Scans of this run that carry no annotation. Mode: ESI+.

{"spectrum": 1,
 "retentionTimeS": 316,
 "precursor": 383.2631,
 "msms": [[81.0722,900],[161.0962,600],[196.0089,625],[200.0680,850],[210.0700,500],[216.9999,800],[262.9849,700],[287.9478,550],[301.1298,875],[303.1985,875],[310.0092,950],[321.0558,675],[326.9951,525],[354.2037,600],[356.2437,800],[361.0226,850],[361.9996,550],[362.9986,550],[367.2704,750],[381.0628,525],[381.2457,2676],[383.2603,10000]]}

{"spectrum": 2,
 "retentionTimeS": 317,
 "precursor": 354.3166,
 "msms": [[75.0265,613],[76.0322,569],[77.0014,525],[94.0351,569],[103.0753,613],[117.0728,2231],[129.0725,525],[147.0810,1204],[188.1226,569],[189.1671,678],[220.1641,809],[243.2115,591],[264.2393,613],[268.0413,722],[296.2953,700],[313.2935,1138],[331.2543,744],[331.3008,10000],[332.3055,1292],[333.3157,700],[336.2364,788],[354.3174,3130]]}

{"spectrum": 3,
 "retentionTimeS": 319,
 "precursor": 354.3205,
 "msms": [[75.0272,673],[79.0029,762],[80.0214,695],[95.0161,1300],[107.0529,986],[111.0632,986],[113.0252,1166],[117.0758,785],[135.0842,942],[191.1432,919],[221.1485,897],[267.0165,673],[308.2099,807],[313.2907,2130],[331.3027,10000],[331.8769,762],[332.3040,3118],[333.2971,1412],[334.1917,807],[340.2559,829],[349.3098,3879],[350.3048,718]]}

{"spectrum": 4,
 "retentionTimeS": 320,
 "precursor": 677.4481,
 "msms": [[127.1098,475],[159.0945,671],[258.0804,524],[275.7030,786],[331.3008,458],[337.1985,573],[348.1256,425],[419.1886,442],[463.1902,491],[506.2461,491],[538.5164,556],[542.1279,425],[551.2003,556],[602.9978,491],[610.8324,638],[620.4871,458],[632.9932,475],[638.0356,442],[674.9814,442],[675.1742,458],[675.4612,491],[677.4482,10000]]}

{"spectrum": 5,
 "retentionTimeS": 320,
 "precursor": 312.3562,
 "msms": [[105.0333,5454],[116.9946,3819],[125.1318,3272],[127.1168,3819],[140.9612,3636],[147.9714,4363],[149.0585,9634],[168.0429,3999],[171.0122,4910],[185.0840,4910],[186.9303,5998],[191.1360,4363],[211.0138,5090],[215.0168,5817],[221.1433,3636],[222.0670,3819],[267.1899,5090],[268.2623,10000],[269.2608,3819],[270.2763,3455],[293.2508,3819],[304.9783,3272]]}

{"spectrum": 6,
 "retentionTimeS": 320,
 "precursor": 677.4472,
 "msms": [[95.0415,374],[95.0878,454],[99.9884,454],[134.0905,348],[140.9982,361],[294.2807,454],[362.2565,348],[437.0426,441],[461.1528,481],[481.1118,454],[516.2544,401],[520.9923,468],[538.5129,414],[569.8817,348],[576.9930,361],[593.3865,348],[642.0839,508],[671.9561,348],[672.2662,414],[675.3046,401],[675.5005,521],[677.4461,10000]]}

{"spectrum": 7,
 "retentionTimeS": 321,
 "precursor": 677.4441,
 "msms": [[132.0781,269],[184.0706,354],[249.1088,269],[271.2748,494],[283.9081,322],[307.9215,269],[337.1068,279],[377.0157,290],[420.0237,311],[442.0325,279],[461.0113,269],[504.1343,269],[530.3551,311],[561.8186,322],[574.5826,430],[590.7657,322],[617.0974,311],[655.3589,279],[669.9625,269],[674.3900,269],[674.8418,269],[677.4434,10000]]}

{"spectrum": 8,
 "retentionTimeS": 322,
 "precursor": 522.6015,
 "msms": [[133.0824,161],[138.9775,152],[139.0767,114],[149.0588,114],[163.0773,118],[164.1828,148],[169.0308,127],[221.0453,123],[237.9920,123],[270.3178,669],[298.3444,241],[307.9497,127],[311.1162,140],[340.2053,127],[341.2814,169],[367.3906,131],[416.9977,123],[421.2679,140],[455.1444,178],[468.9828,152],[481.0501,118],[522.5972,10000]]}

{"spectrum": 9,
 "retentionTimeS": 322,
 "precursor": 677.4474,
 "msms": [[91.0530,382],[133.0426,440],[167.0193,289],[184.0621,347],[260.0433,336],[276.1326,289],[317.0683,301],[343.9569,324],[350.7082,347],[391.1838,347],[538.5300,382],[539.5134,648],[542.6766,312],[599.0964,475],[636.0394,312],[651.0137,289],[655.0223,301],[659.4921,289],[674.8964,312],[675.3673,347],[675.5190,359],[677.4452,10000]]}

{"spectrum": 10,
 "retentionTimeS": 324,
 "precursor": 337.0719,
 "msms": [[85.1031,5000],[109.0992,4697],[123.1210,4243],[132.9882,3483],[174.0826,4091],[176.1151,3180],[177.0074,3029],[187.1138,3180],[190.0016,3029],[193.0364,2726],[209.1116,2726],[221.1575,5755],[231.0230,3788],[267.1308,3332],[288.0836,3332],[298.2018,4091],[313.2138,3483],[317.0294,3332],[321.1715,3940],[332.2094,3635],[335.1178,3332],[335.2079,10000]]}

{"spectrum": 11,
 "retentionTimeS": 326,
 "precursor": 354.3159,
 "msms": [[75.0232,831],[79.0231,1113],[95.0170,925],[99.0624,800],[117.0679,831],[125.0886,564],[125.1305,549],[131.0911,1442],[133.1076,627],[147.0846,1019],[167.0541,706],[204.8324,580],[313.2892,1740],[331.2141,831],[331.3014,10000],[331.7162,564],[332.2187,768],[332.3010,1849],[333.3135,753],[337.6635,643],[349.3069,878],[354.3185,4607]]}

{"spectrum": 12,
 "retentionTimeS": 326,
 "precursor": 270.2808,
 "msms": [[83.0843,1000],[88.0719,567],[111.1111,1166],[134.0322,1267],[163.0865,933],[178.0251,767],[189.1625,1067],[202.9984,1100],[203.0595,1133],[214.1525,1033],[215.1385,867],[218.0755,867],[218.1238,833],[223.1354,1234],[230.1469,967],[242.1599,700],[253.1092,533],[270.2811,10000]]}

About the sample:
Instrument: impact
Method: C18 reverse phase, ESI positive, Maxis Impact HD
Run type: blank
Study: Malawi Legume Study
